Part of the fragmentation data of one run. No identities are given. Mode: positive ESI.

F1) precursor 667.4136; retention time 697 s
m=648.4380 h=5
m=667.4089 h=100

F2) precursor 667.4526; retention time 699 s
m=651.4417 h=3
m=665.5933 h=3
m=667.4510 h=100

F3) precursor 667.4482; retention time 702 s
m=380.2516 h=1
m=389.2470 h=2
m=438.2869 h=1
m=438.7903 h=2
m=447.2883 h=2
m=475.2872 h=1
m=597.3827 h=2
m=621.4232 h=2
m=651.4353 h=2
m=651.7709 h=3
m=652.1053 h=2
m=652.4348 h=1
m=667.4512 h=100

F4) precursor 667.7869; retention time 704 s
m=186.1213 h=1
m=244.1648 h=1
m=380.2442 h=2
m=389.2583 h=1
m=409.7750 h=1
m=423.2538 h=1
m=438.2841 h=1
m=447.2897 h=1
m=467.3117 h=1
m=475.2896 h=1
m=505.3400 h=2
m=533.3288 h=1
m=563.3843 h=1
m=621.4132 h=2
m=649.4136 h=1
m=651.4372 h=4
m=651.7712 h=2
m=652.1070 h=1
m=667.7881 h=100

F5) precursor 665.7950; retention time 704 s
m=380.2457 h=46
m=389.2529 h=70
m=438.2867 h=44
m=438.7837 h=33
m=448.3019 h=36
m=458.8108 h=39
m=467.3038 h=43
m=496.3307 h=36
m=621.4120 h=39
m=651.4407 h=45
m=651.7648 h=100
m=652.1044 h=56
m=663.5150 h=64

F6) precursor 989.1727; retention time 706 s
m=780.5980 h=4
m=989.1622 h=100

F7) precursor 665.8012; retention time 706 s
m=365.1107 h=46
m=380.2454 h=74
m=409.2682 h=73
m=467.3150 h=54
m=496.3329 h=68
m=563.3732 h=90
m=621.4336 h=46
m=651.4352 h=73
m=651.7720 h=100

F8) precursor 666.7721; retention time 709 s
m=135.0031 h=8
m=409.2731 h=17
m=439.1987 h=13
m=495.2745 h=33
m=496.2729 h=8
m=497.2795 h=9
m=551.3311 h=20
m=552.3271 h=17
m=607.3918 h=13
m=608.3970 h=11
m=666.7720 h=100

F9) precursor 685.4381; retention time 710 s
m=685.4374 h=100

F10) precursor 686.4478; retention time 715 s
m=452.2899 h=3
m=670.7903 h=4
m=671.1205 h=6
m=671.4475 h=2
m=683.4544 h=2
m=686.4512 h=100

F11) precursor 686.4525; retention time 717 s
m=87.0418 h=3
m=481.8130 h=2
m=670.7812 h=5
m=671.1165 h=3
m=671.4549 h=5
m=671.7675 h=2
m=683.3862 h=2
m=683.4386 h=3
m=686.4510 h=100

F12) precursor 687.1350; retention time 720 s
m=409.2624 h=2
m=559.5134 h=3
m=560.5277 h=3
m=670.7875 h=3
m=671.1173 h=3
m=685.4406 h=17
m=687.1349 h=100

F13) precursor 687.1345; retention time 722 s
m=117.0923 h=2
m=371.2405 h=1
m=409.7616 h=2
m=423.7763 h=1
m=438.2935 h=1
m=496.3332 h=1
m=533.3354 h=1
m=621.4197 h=1
m=670.7822 h=2
m=671.1221 h=2
m=685.4375 h=15
m=687.1371 h=100

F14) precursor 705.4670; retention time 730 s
m=686.8054 h=7
m=687.1461 h=7
m=690.4509 h=5
m=690.7975 h=8
m=703.4243 h=4
m=705.4691 h=100

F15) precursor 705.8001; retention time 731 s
m=226.9522 h=4
m=394.2433 h=5
m=452.2955 h=6
m=452.7910 h=4
m=686.7991 h=9
m=687.4722 h=4
m=690.4689 h=7
m=690.8014 h=4
m=705.8014 h=100

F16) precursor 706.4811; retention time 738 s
m=690.1354 h=3
m=690.4695 h=4
m=701.2378 h=3
m=704.5291 h=3
m=706.4811 h=100

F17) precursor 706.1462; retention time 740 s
m=226.9496 h=3
m=525.3555 h=2
m=690.1265 h=3
m=706.1492 h=100

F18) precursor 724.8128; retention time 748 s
m=148.9991 h=59
m=597.4905 h=24
m=598.4867 h=11
m=600.5062 h=8
m=685.4321 h=25
m=686.4460 h=12
m=706.1459 h=10
m=709.4770 h=12
m=721.4754 h=15
m=724.8146 h=100

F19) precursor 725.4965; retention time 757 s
m=148.9987 h=25
m=597.4820 h=9
m=598.4958 h=7
m=685.4345 h=11
m=709.8051 h=5
m=723.4915 h=12
m=725.4955 h=100

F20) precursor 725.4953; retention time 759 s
m=148.9985 h=17
m=150.0031 h=5
m=598.5004 h=5
m=661.5406 h=4
m=685.4406 h=11
m=686.4354 h=7
m=723.4915 h=13
m=725.4954 h=100

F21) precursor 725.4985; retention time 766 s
m=148.9985 h=12
m=167.0109 h=3
m=467.3192 h=4
m=597.4855 h=5
m=685.4376 h=13
m=686.4439 h=4
m=723.4948 h=5
m=725.4972 h=100

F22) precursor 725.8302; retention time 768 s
m=148.9983 h=9
m=438.2994 h=3
m=575.5040 h=4
m=577.5126 h=5
m=597.4863 h=4
m=599.5024 h=3
m=685.4365 h=8
m=686.4394 h=3
m=723.4756 h=4
m=725.8297 h=100

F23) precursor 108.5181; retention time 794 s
m=57.9367 h=71
m=87.0066 h=29
m=88.0071 h=22
m=90.9456 h=28
m=97.0088 h=83
m=99.9496 h=100
m=101.9461 h=27
m=102.9575 h=23
m=106.0151 h=57

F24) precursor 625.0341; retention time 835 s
m=475.9946 h=2
m=477.9891 h=4
m=540.0060 h=10
m=558.0154 h=4
m=622.0289 h=100
m=623.0320 h=18

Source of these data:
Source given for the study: food metagenome
Mass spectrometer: maXis
Material: food
Extract: ethanol-water
Method: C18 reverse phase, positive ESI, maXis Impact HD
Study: GFOP - Food - Plate1-26;28
MassIVE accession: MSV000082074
